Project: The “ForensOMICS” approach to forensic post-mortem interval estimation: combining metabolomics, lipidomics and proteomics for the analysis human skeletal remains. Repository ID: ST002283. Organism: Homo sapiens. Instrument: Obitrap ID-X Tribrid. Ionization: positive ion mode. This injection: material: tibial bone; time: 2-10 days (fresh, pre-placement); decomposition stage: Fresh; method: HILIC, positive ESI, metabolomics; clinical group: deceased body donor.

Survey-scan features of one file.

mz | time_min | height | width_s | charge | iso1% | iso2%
583.7430 | 5.12 | 4.3e4 | 36 | - | - | -
138.0423 | 5.13 | 3.2e5 | 5 | - | - | -
672.4082 | 5.13 | 4.7e4 | 5 | - | - | -
250.1038 | 5.14 | 9.1e4 | 5 | - | - | -
453.7840 | 5.14 | 5.1e4 | 13 | - | - | -
136.0476 | 5.15 | 3.1e5 | 3 | - | - | -
173.4630 | 5.16 | 1.1e5 | 8 | - | - | -
272.0857 | 5.17 | 9.5e4 | 5 | - | - | -
113.7231 | 5.18 | 6.3e4 | 4 | 3 | 37 | -
114.4097 | 5.18 | 5.3e4 | 5 | - | - | -
115.0626 | 5.19 | 3.2e5 | 5 | - | - | -
249.1061 | 5.19 | 1.6e5 | 4 | - | - | -
504.2639 | 5.19 | 8.8e4 | 14 | - | - | -
289.0458 | 5.19 | 6.9e4 | 3 | - | - | -
174.1230 | 5.20 | 1.0e5 | 7 | - | - | -
271.1391 | 5.20 | 8.4e4 | 6 | - | - | -
885.5474 | 5.20 | 5.7e4 | 15 | - | - | -
713.0077 | 5.20 | 5.0e4 | 17 | - | - | -
293.1210 | 5.21 | 9.5e4 | 7 | - | - | -
235.9725 | 5.21 | 9.3e4 | 7 | - | - | -
114.0819 | 5.22 | 4.9e4 | 3 | - | - | -
151.1435 | 5.24 | 2.8e5 | 6 | - | - | -
328.2655 | 5.24 | 4.5e4 | 8 | - | - | -
666.4657 | 5.25 | 4.5e4 | 9 | - | - | -
254.1166 | 5.27 | 1.6e5 | 8 | 1 | 16 | -
568.7331 | 5.30 | 1.3e5 | 2 | - | - | -
460.2380 | 5.30 | 1.0e5 | 14 | - | - | -
214.1179 | 5.30 | 1.0e5 | 6 | - | - | -
636.4440 | 5.30 | 9.5e4 | 3 | - | - | -
721.5043 | 5.30 | 8.8e4 | 9 | 1 | 61 | -
666.1290 | 5.30 | 6.2e4 | 6 | - | - | -
479.6422 | 5.30 | 5.7e4 | 6 | - | - | -
771.5492 | 5.30 | 5.1e4 | 4 | - | - | -
655.0776 | 5.30 | 5.0e4 | 4 | - | - | -
710.4937 | 5.30 | 5.0e4 | 4 | - | - | -
697.4382 | 5.30 | 4.3e4 | 13 | - | - | -
757.0337 | 5.30 | 4.2e4 | 9 | - | - | -
642.1098 | 5.30 | 4.1e4 | 6 | - | - | -
397.1710 | 5.31 | 4.6e4 | 6 | - | - | -
653.4117 | 5.31 | 6.0e4 | 6 | - | - | -
708.5093 | 5.31 | 5.5e4 | 4 | - | - | -
372.2587 | 5.31 | 5.3e4 | 8 | - | - | -
465.1929 | 5.31 | 4.7e4 | 9 | - | - | -
121.0643 | 5.38 | 1.4e5 | 6 | - | - | -
201.1339 | 5.38 | 5.6e4 | 5 | - | - | -
637.1126 | 5.39 | 4.3e4 | 12 | - | - | -
127.0578 | 5.41 | 4.1e4 | 14 | - | - | -
494.8106 | 5.42 | 2.8e5 | 3 | - | - | -
563.0670 | 5.42 | 2.3e5 | 3 | 1 | 27 | -
538.0095 | 5.42 | 1.8e5 | 3 | - | - | -
621.8929 | 5.42 | 1.7e5 | 2 | 2 | 44 | -
665.9187 | 5.42 | 1.6e5 | 3 | - | - | -
471.7943 | 5.42 | 1.5e5 | 3 | - | - | -
534.3858 | 5.42 | 1.3e5 | 4 | - | - | -
552.4816 | 5.42 | 1.2e5 | 3 | - | - | -
797.9974 | 5.42 | 1.2e5 | 3 | - | - | -
646.9682 | 5.42 | 9.6e4 | 6 | - | - | -
924.1385 | 5.42 | 9.0e4 | 2 | - | - | -
710.4466 | 5.42 | 7.6e4 | 4 | - | - | -
149.0227 | 5.42 | 6.3e4 | 3 | - | - | -
902.6272 | 5.42 | 6.3e4 | 9 | - | - | -
716.4347 | 5.42 | 5.6e4 | 7 | - | - | -
627.0998 | 5.42 | 5.5e4 | 6 | - | - | -
651.7880 | 5.42 | 5.3e4 | 7 | - | - | -
198.0867 | 5.42 | 4.6e4 | 3 | - | - | -
105.1035 | 5.43 | 3.0e5 | 8 | - | - | -
858.0981 | 5.43 | 2.5e5 | 2 | - | - | -
799.5547 | 5.43 | 2.1e5 | 3 | - | - | -
104.0934 | 5.43 | 2.0e5 | 3 | - | - | -
822.0703 | 5.43 | 2.0e5 | 3 | - | - | -
607.4275 | 5.43 | 1.8e5 | 3 | - | - | -
775.9842 | 5.43 | 1.6e5 | 3 | - | - | -
592.7518 | 5.43 | 1.6e5 | 12 | - | - | -
820.0101 | 5.43 | 1.4e5 | 4 | 2 | 49 | -
622.1026 | 5.43 | 1.3e5 | 5 | - | - | -
778.5453 | 5.43 | 1.3e5 | 5 | - | - | -
682.9969 | 5.43 | 1.3e5 | 3 | - | - | -
788.6065 | 5.43 | 1.2e5 | 3 | - | - | -
596.5080 | 5.43 | 1.2e5 | 3 | - | - | -
570.4557 | 5.43 | 1.2e5 | 4 | - | - | -
106.1131 | 5.43 | 1.2e5 | 8 | - | - | -
611.0510 | 5.43 | 1.1e5 | 4 | 3 | 144 | -
453.7839 | 5.43 | 1.1e5 | 3 | - | - | -
305.1559 | 5.43 | 1.0e5 | 3 | - | - | -
583.4079 | 5.43 | 9.8e4 | 3 | - | - | -
554.3923 | 5.43 | 8.2e4 | 4 | - | - | -
464.2984 | 5.43 | 7.7e4 | 7 | - | - | -
327.3805 | 5.43 | 7.2e4 | 6 | - | - | -
945.6490 | 5.43 | 7.1e4 | 3 | - | - | -
614.4820 | 5.43 | 6.6e4 | 8 | - | - | -
685.5628 | 5.43 | 5.7e4 | 4 | - | - | -
492.8150 | 5.43 | 5.5e4 | 5 | - | - | -
550.9186 | 5.43 | 5.0e4 | 5 | - | - | -
541.2605 | 5.43 | 4.6e4 | 3 | - | - | -
419.3146 | 5.44 | 8.6e4 | 3 | - | - | -
822.5708 | 5.44 | 6.8e4 | 4 | - | - | -
612.7593 | 5.44 | 4.3e4 | 14 | - | - | -
104.1202 | 5.45 | 2.6e5 | 4 | - | - | -
104.0945 | 5.45 | 1.7e5 | 4 | - | - | -
453.2089 | 5.45 | 9.1e4 | 4 | - | - | -
409.1830 | 5.45 | 5.3e4 | 5 | - | - | -
626.3949 | 5.45 | 4.1e4 | 4 | - | - | -
104.1126 | 5.46 | 1.5e5 | 8 | - | - | -
627.4348 | 5.46 | 4.5e4 | 6 | - | - | -
104.4062 | 5.48 | 1.6e5 | 7 | - | - | -
103.8063 | 5.48 | 9.7e4 | 7 | - | - | -
342.1762 | 5.48 | 5.1e4 | 8 | - | - | -
103.8081 | 5.49 | 1.7e5 | 6 | - | - | -
104.4082 | 5.49 | 1.2e5 | 6 | - | - | -
207.2059 | 5.49 | 9.2e4 | 5 | - | - | -
364.1585 | 5.49 | 8.6e4 | 7 | - | - | -
173.4632 | 5.50 | 1.8e5 | 3 | - | - | -
539.0479 | 5.50 | 1.6e5 | 2 | - | - | -
384.2949 | 5.50 | 1.0e5 | 3 | - | - | -
448.2160 | 5.50 | 9.3e4 | 3 | - | - | -
325.1496 | 5.51 | 4.8e4 | 6 | - | - | -
776.4845 | 5.55 | 8.7e4 | 3 | - | - | -
833.6369 | 5.55 | 7.1e4 | 8 | - | - | -
892.5380 | 5.55 | 6.4e4 | 3 | - | - | -
665.7949 | 5.55 | 6.0e4 | 4 | - | - | -
965.7149 | 5.55 | 5.9e4 | 13 | - | - | -
308.1207 | 5.55 | 4.6e4 | 6 | - | - | -
525.2865 | 5.55 | 4.1e4 | 5 | - | - | -
910.1212 | 5.55 | 4.1e4 | 8 | - | - | -
756.0304 | 5.56 | 3.3e5 | 12 | - | - | -
548.7262 | 5.56 | 2.5e5 | 14 | - | - | -
992.7423 | 5.56 | 2.2e5 | 11 | - | - | -
857.5965 | 5.56 | 2.1e5 | 16 | 1 | 53 | -
577.7423 | 5.56 | 2.1e5 | 13 | - | - | -
563.4013 | 5.56 | 2.0e5 | 14 | 3 | 90 | -
734.5194 | 5.56 | 1.8e5 | 4 | - | - | -
513.8872 | 5.56 | 1.8e5 | 17 | 2 | 51 | -
578.4120 | 5.56 | 1.8e5 | 3 | - | - | -
592.7520 | 5.56 | 1.8e5 | 11 | - | - | -
552.6846 | 5.56 | 1.7e5 | 2 | - | - | -
880.1114 | 5.56 | 1.7e5 | 13 | 1 | 26 | -
581.7010 | 5.56 | 1.7e5 | 3 | - | - | -
533.3393 | 5.56 | 1.6e5 | 3 | - | - | -
534.0507 | 5.56 | 1.6e5 | 6 | - | - | -
876.6589 | 5.56 | 1.6e5 | 20 | - | - | -
753.9713 | 5.56 | 1.6e5 | 2 | - | - | -
814.5737 | 5.56 | 1.6e5 | 5 | - | - | -
599.8801 | 5.56 | 1.5e5 | 3 | - | - | -
700.5548 | 5.56 | 1.4e5 | 6 | - | - | -
482.4039 | 5.56 | 1.4e5 | 14 | - | - | -
146.9798 | 5.56 | 1.3e5 | 186 | - | - | -
300.2006 | 5.56 | 1.3e5 | 12 | - | - | -
536.4019 | 5.56 | 1.3e5 | 2 | - | - | -
621.7685 | 5.56 | 1.3e5 | 3 | - | - | -
949.7200 | 5.56 | 1.2e5 | 27 | - | - | -
568.3985 | 5.56 | 1.2e5 | 5 | - | - | -
705.0100 | 5.56 | 1.2e5 | 9 | - | - | -
800.5580 | 5.56 | 1.1e5 | 4 | - | - | -
524.4506 | 5.56 | 1.1e5 | 2 | - | - | -
866.0950 | 5.56 | 1.0e5 | 6 | - | - | -
483.8771 | 5.56 | 1.0e5 | 5 | 2 | 59 | -
305.1560 | 5.56 | 1.0e5 | 7 | - | - | -
508.4556 | 5.56 | 1.0e5 | 13 | 1 | 36 | -
822.5711 | 5.56 | 9.7e4 | 3 | - | - | -
666.4202 | 5.56 | 8.5e4 | 4 | - | - | -
146.0805 | 5.56 | 8.5e4 | 7 | - | - | -
690.9939 | 5.56 | 8.4e4 | 2 | - | - | -
784.4882 | 5.56 | 8.3e4 | 3 | - | - | -
773.6156 | 5.56 | 7.7e4 | 13 | - | - | -
760.4613 | 5.56 | 7.5e4 | 5 | - | - | -
863.5338 | 5.56 | 7.3e4 | 3 | - | - | -
594.9450 | 5.56 | 7.0e4 | 7 | - | - | -
627.1003 | 5.56 | 6.9e4 | 4 | - | - | -
640.7377 | 5.56 | 6.9e4 | 5 | - | - | -
641.5373 | 5.56 | 6.7e4 | 17 | - | - | -
424.3624 | 5.56 | 6.7e4 | 23 | - | - | -
798.4988 | 5.56 | 6.6e4 | 9 | - | - | -
921.6889 | 5.56 | 6.5e4 | 9 | - | - | -
554.3916 | 5.56 | 6.5e4 | 4 | - | - | -
460.2380 | 5.56 | 6.4e4 | 3 | - | - | -
844.5846 | 5.56 | 6.3e4 | 7 | - | - | -
924.6390 | 5.56 | 6.1e4 | 4 | - | - | -
936.5652 | 5.56 | 6.0e4 | 5 | - | - | -
945.6476 | 5.56 | 6.0e4 | 3 | 2 | 114 | -
492.3761 | 5.56 | 6.0e4 | 6 | - | - | -
600.4660 | 5.56 | 5.5e4 | 10 | - | - | -
367.1972 | 5.56 | 5.4e4 | 6 | - | - | -
967.6615 | 5.56 | 5.2e4 | 14 | 2 | 88 | -
727.5259 | 5.56 | 5.2e4 | 3 | - | - | -
401.7627 | 5.56 | 5.1e4 | 4 | - | - | -
801.0608 | 5.56 | 4.2e4 | 2 | - | - | -
110.0708 | 5.57 | 1.4e5 | 5 | - | - | -
173.4587 | 5.57 | 1.2e5 | 7 | - | - | -
569.0674 | 5.57 | 5.2e4 | 3 | - | - | -
637.1123 | 5.57 | 4.0e4 | 3 | - | - | -
416.2120 | 5.59 | 7.6e4 | 9 | - | - | -
481.2609 | 5.59 | 4.8e4 | 12 | - | - | -
194.1168 | 5.62 | 2.1e5 | 9 | - | - | -
598.4185 | 5.62 | 5.6e4 | 9 | - | - | -
886.0495 | 5.62 | 5.1e4 | 6 | - | - | -
124.0752 | 5.62 | 4.2e4 | 9 | - | - | -
663.4524 | 5.62 | 4.1e4 | 7 | - | - | -
125.0702 | 5.65 | 5.4e4 | 4 | - | - | -
174.1118 | 5.66 | 1.2e5 | 7 | - | - | -
227.1494 | 5.66 | 6.8e4 | 6 | - | - | -
906.6968 | 5.66 | 4.5e4 | 10 | - | - | -
296.1687 | 5.66 | 4.1e4 | 8 | - | - | -
548.3916 | 5.67 | 3.5e5 | 9 | - | - | -
513.3855 | 5.67 | 3.3e5 | 61 | - | - | -
690.4928 | 5.67 | 2.4e5 | 18 | - | - | -
578.0767 | 5.67 | 2.0e5 | 15 | - | - | -
749.0361 | 5.67 | 2.0e5 | 9 | - | - | -
756.5320 | 5.67 | 1.8e5 | 22 | - | - | -
526.4298 | 5.67 | 1.7e5 | 12 | 1 | 32 | -
539.3822 | 5.67 | 1.6e5 | 4 | - | - | -
607.0931 | 5.67 | 1.6e5 | 17 | - | - | -
682.9966 | 5.67 | 1.6e5 | 7 | - | - | -
549.0606 | 5.67 | 1.4e5 | 6 | - | - | -
640.5339 | 5.67 | 1.3e5 | 16 | - | - | -
793.0623 | 5.67 | 1.3e5 | 2 | - | - | -
923.6357 | 5.67 | 1.2e5 | 9 | - | - | -
666.1289 | 5.67 | 1.2e5 | 2 | - | - | -
469.3596 | 5.67 | 1.2e5 | 5 | - | - | -
626.0611 | 5.67 | 1.0e5 | 3 | - | - | -
534.3861 | 5.67 | 1.0e5 | 11 | - | - | -
708.5095 | 5.67 | 9.1e4 | 12 | - | - | -
583.4082 | 5.67 | 9.1e4 | 13 | - | - | -
612.5025 | 5.67 | 8.9e4 | 14 | - | - | -
496.4196 | 5.67 | 8.8e4 | 13 | - | - | -
511.8274 | 5.67 | 8.4e4 | 2 | - | - | -
624.9554 | 5.67 | 7.9e4 | 8 | - | - | -
550.9186 | 5.67 | 7.6e4 | 3 | - | - | -
757.0335 | 5.67 | 7.3e4 | 4 | - | - | -
284.2058 | 5.67 | 7.0e4 | 5 | - | - | -
602.9412 | 5.67 | 6.9e4 | 2 | - | - | -
779.0460 | 5.67 | 6.8e4 | 5 | - | - | -
479.6419 | 5.67 | 6.2e4 | 2 | - | - | -
666.4665 | 5.67 | 6.1e4 | 27 | - | - | -
597.5115 | 5.67 | 6.0e4 | 11 | - | - | -
128.0813 | 5.67 | 5.5e4 | 7 | - | - | -
316.1966 | 5.67 | 5.2e4 | 5 | - | - | -
380.3365 | 5.67 | 5.1e4 | 3 | - | - | -
425.3099 | 5.67 | 4.9e4 | 10 | - | - | -
392.3725 | 5.67 | 4.8e4 | 4 | - | - | -
641.7752 | 5.67 | 4.7e4 | 10 | - | - | -
350.3257 | 5.67 | 4.5e4 | 14 | - | - | -
658.4757 | 5.67 | 4.5e4 | 3 | - | - | -
932.1337 | 5.67 | 4.5e4 | 5 | - | - | -
888.6096 | 5.67 | 4.3e4 | 9 | - | - | -
642.4441 | 5.67 | 4.3e4 | 5 | - | - | -
651.4821 | 5.67 | 4.1e4 | 9 | - | - | -
379.2482 | 5.67 | 4.0e4 | 8 | - | - | -
537.5334 | 5.67 | 4.0e4 | 8 | - | - | -
188.0910 | 5.67 | 3.9e4 | 17 | - | - | -
241.2028 | 5.69 | 8.6e4 | 5 | - | - | -
156.0761 | 5.70 | 2.5e5 | 6 | - | - | -
583.7424 | 5.70 | 6.4e4 | 13 | - | - | -
680.8045 | 5.70 | 4.4e4 | 9 | - | - | -
669.7524 | 5.70 | 4.1e4 | 3 | - | - | -
627.4343 | 5.71 | 5.3e4 | 11 | - | - | -
543.3385 | 5.71 | 4.4e4 | 3 | - | - | -
173.4621 | 5.73 | 2.8e5 | 4 | - | - | -
137.0452 | 5.73 | 2.4e5 | 7 | - | - | -
368.1923 | 5.73 | 1.1e5 | 7 | - | - | -
275.0741 | 5.73 | 9.9e4 | 4 | - | - | -
346.2764 | 5.73 | 5.0e4 | 19 | - | - | -
501.3813 | 5.73 | 4.0e4 | 4 | - | - | -
390.1744 | 5.74 | 4.6e4 | 7 | - | - | -
194.1280 | 5.75 | 5.7e4 | 6 | - | - | -
190.1179 | 5.77 | 8.8e4 | 6 | - | - | -
231.1444 | 5.79 | 1.8e5 | 6 | - | - | -
613.0935 | 5.79 | 4.9e4 | 4 | - | - | -
594.4434 | 5.80 | 3.1e5 | 26 | - | - | -
326.3770 | 5.80 | 2.9e5 | 18 | - | - | -
778.0434 | 5.80 | 2.6e5 | 10 | 1 | 12 | -
624.4535 | 5.80 | 2.5e5 | 5 | - | - | -
858.0976 | 5.80 | 2.4e5 | 4 | - | - | -
821.5676 | 5.80 | 2.3e5 | 3 | - | - | -
772.6120 | 5.80 | 1.9e5 | 50 | - | - | -
327.2003 | 5.80 | 1.9e5 | 10 | - | - | -
844.0829 | 5.80 | 1.6e5 | 2 | - | - | -
721.5047 | 5.80 | 1.6e5 | 21 | 1 | 57 | -
433.2828 | 5.80 | 1.6e5 | 3 | - | - | -
832.6328 | 5.80 | 1.5e5 | 10 | - | - | -
305.1561 | 5.80 | 1.3e5 | 3 | - | - | -
328.2319 | 5.80 | 1.1e5 | 2 | - | - | -
924.1370 | 5.80 | 1.1e5 | 2 | - | - | -
880.6125 | 5.80 | 1.1e5 | 4 | - | - | -
614.4820 | 5.80 | 1.1e5 | 2 | - | - | -
568.4766 | 5.80 | 1.1e5 | 4 | - | - | -
523.6684 | 5.80 | 1.1e5 | 3 | - | - | -
157.1078 | 5.80 | 1.0e5 | 6 | - | - | -
468.3883 | 5.80 | 9.9e4 | 6 | - | - | -
261.1299 | 5.80 | 8.7e4 | 2 | - | - | -
841.5216 | 5.80 | 8.7e4 | 3 | - | - | -
597.0449 | 5.80 | 8.1e4 | 4 | - | - | -
416.2847 | 5.80 | 7.8e4 | 2 | - | - | -
143.1174 | 5.80 | 7.4e4 | 9 | - | - | -
804.4864 | 5.80 | 6.9e4 | 5 | 1 | 80 | -
651.7875 | 5.80 | 6.7e4 | 4 | - | - | -
665.7946 | 5.80 | 6.5e4 | 19 | - | - | -
169.0966 | 5.80 | 6.4e4 | 3 | - | - | -
543.3382 | 5.80 | 6.1e4 | 6 | - | - | -
745.5849 | 5.80 | 5.9e4 | 8 | - | - | -
469.8615 | 5.80 | 5.8e4 | 5 | - | - | -
885.5469 | 5.80 | 5.7e4 | 9 | 2 | 114 | -
924.6383 | 5.80 | 5.7e4 | 11 | - | - | -
670.0871 | 5.80 | 5.7e4 | 3 | - | - | -
489.8143 | 5.80 | 5.6e4 | 10 | - | - | -
217.1043 | 5.80 | 5.4e4 | 24 | - | - | -
584.4715 | 5.80 | 5.3e4 | 20 | - | - | -
460.3107 | 5.80 | 5.1e4 | 11 | - | - | -
881.1139 | 5.80 | 5.1e4 | 4 | - | - | -
437.2347 | 5.80 | 5.0e4 | 14 | - | - | -
866.5980 | 5.80 | 5.0e4 | 4 | - | - | -
718.0220 | 5.80 | 4.8e4 | 6 | - | - | -
641.7752 | 5.80 | 4.6e4 | 3 | - | - | -
356.1917 | 5.80 | 4.5e4 | 9 | - | - | -
553.4852 | 5.80 | 4.4e4 | 21 | - | - | -
608.0964 | 5.80 | 4.2e4 | 11 | - | - | -
710.4945 | 5.80 | 4.2e4 | 7 | - | - | -
967.6615 | 5.80 | 4.1e4 | 8 | - | - | -
483.4072 | 5.80 | 4.1e4 | 25 | - | - | -
173.4598 | 5.83 | 1.3e5 | 2 | - | - | -
436.3986 | 5.86 | 6.7e4 | 6 | - | - | -
163.1223 | 5.86 | 6.6e4 | 6 | - | - | -
103.0862 | 5.86 | 6.1e4 | 10 | - | - | -
187.1257 | 5.86 | 5.6e4 | 74 | - | - | -
627.4343 | 5.86 | 4.6e4 | 20 | - | - | -
130.1626 | 5.86 | 4.1e4 | 6 | - | - | -
519.0409 | 5.86 | 4.1e4 | 27 | - | - | -
508.9930 | 5.91 | 1.3e5 | 3 | - | - | -
313.1495 | 5.91 | 1.2e5 | 6 | - | - | -
636.7783 | 5.91 | 1.2e5 | 3 | - | - | -
187.1182 | 5.91 | 1.1e5 | 5 | - | - | -
593.0860 | 5.91 | 1.0e5 | 3 | - | - | -
524.3727 | 5.91 | 1.0e5 | 2 | - | - | -
888.1091 | 5.91 | 1.0e5 | 3 | - | - | -
369.1763 | 5.91 | 9.4e4 | 12 | - | - | -
640.4022 | 5.91 | 9.3e4 | 3 | - | - | -
685.5635 | 5.91 | 7.7e4 | 5 | - | - | -
572.9314 | 5.91 | 7.3e4 | 5 | - | - | -
148.1326 | 5.91 | 6.8e4 | 4 | - | - | -
859.1008 | 5.91 | 6.6e4 | 3 | - | - | -
910.1218 | 5.91 | 6.4e4 | 3 | - | - | -
680.8042 | 5.91 | 4.8e4 | 8 | - | - | -
801.0602 | 5.91 | 4.3e4 | 11 | - | - | -
950.7227 | 5.91 | 4.2e4 | 15 | - | - | -
642.1098 | 5.91 | 4.1e4 | 12 | - | - | -
166.0717 | 5.93 | 1.2e5 | 6 | - | - | -
408.1846 | 5.93 | 5.1e4 | 15 | - | - | -
814.0719 | 5.96 | 3.6e5 | 5 | - | - | -
572.4303 | 5.96 | 2.8e5 | 4 | - | - | -
173.4604 | 5.96 | 2.7e5 | 4 | - | - | -
592.4177 | 5.96 | 1.8e5 | 12 | - | - | -
797.9962 | 5.96 | 1.8e5 | 2 | - | - | -
602.4409 | 5.96 | 1.7e5 | 4 | - | - | -
843.5798 | 5.96 | 1.5e5 | 2 | - | - | -
120.0551 | 5.96 | 1.4e5 | 6 | - | - | -
616.9579 | 5.96 | 1.3e5 | 2 | - | - | -
607.7613 | 5.96 | 1.2e5 | 4 | - | - | -
863.5337 | 5.96 | 1.1e5 | 2 | - | - | -
508.9926 | 5.96 | 1.0e5 | 2 | - | - | -
666.1290 | 5.96 | 9.8e4 | 2 | - | - | -
597.7491 | 5.96 | 8.7e4 | 3 | - | - | -
176.1023 | 5.96 | 8.4e4 | 5 | - | - | -
668.9810 | 5.96 | 7.9e4 | 4 | - | - | -
583.7428 | 5.96 | 7.7e4 | 4 | - | - | -
386.2029 | 5.96 | 7.3e4 | 11 | - | - | -
749.5371 | 5.96 | 7.2e4 | 2 | - | - | -
578.7449 | 5.96 | 7.1e4 | 2 | - | - | -
345.2303 | 5.96 | 7.1e4 | 3 | - | - | -
569.0674 | 5.96 | 6.9e4 | 2 | - | - | -
680.4770 | 5.96 | 6.1e4 | 46 | - | - | -
598.4177 | 5.96 | 6.1e4 | 6 | - | - | -
539.7163 | 5.96 | 5.9e4 | 13 | - | - | -
430.2638 | 5.96 | 5.5e4 | 4 | - | - | -
305.3023 | 5.96 | 5.1e4 | 4 | - | - | -
909.6195 | 5.96 | 5.0e4 | 4 | - | - | -
364.1495 | 5.96 | 4.3e4 | 9 | - | - | -
663.4518 | 5.96 | 4.0e4 | 23 | - | - | -
231.1444 | 5.97 | 5.2e4 | 6 | - | - | -
294.1050 | 6.02 | 4.2e4 | 12 | - | - | -
272.1231 | 6.04 | 8.1e4 | 9 | - | - | -
240.1010 | 6.04 | 5.1e4 | 7 | - | - | -
154.1081 | 6.09 | 2.4e5 | 6 | - | - | -
564.0700 | 6.09 | 6.1e4 | 6 | - | - | -
924.6388 | 6.09 | 4.7e4 | 13 | - | - | -
613.0929 | 6.09 | 4.2e4 | 6 | - | - | -
903.1269 | 6.09 | 3.9e4 | 4 | - | - | -
637.1125 | 6.12 | 6.4e4 | 8 | - | - | -
525.2864 | 6.12 | 5.3e4 | 21 | - | - | -
130.0997 | 6.13 | 3.0e5 | 9 | - | - | -
151.0860 | 6.13 | 2.1e5 | 7 | - | - | -
426.2340 | 6.13 | 4.1e4 | 8 | - | - | -
252.0945 | 6.14 | 7.8e4 | 8 | - | - | -
535.9002 | 6.18 | 2.5e5 | 54 | - | - | -
173.4606 | 6.18 | 2.4e5 | 5 | - | - | -
533.7167 | 6.18 | 2.4e5 | 2 | - | - | -
283.1741 | 6.18 | 2.2e5 | 86 | - | - | -
800.0568 | 6.18 | 2.0e5 | 19 | - | - | -
822.0694 | 6.18 | 1.8e5 | 5 | - | - | -
256.1283 | 6.18 | 1.8e5 | 12 | - | - | -
879.6092 | 6.18 | 1.7e5 | 5 | - | - | -
582.3700 | 6.18 | 1.5e5 | 2 | - | - | -
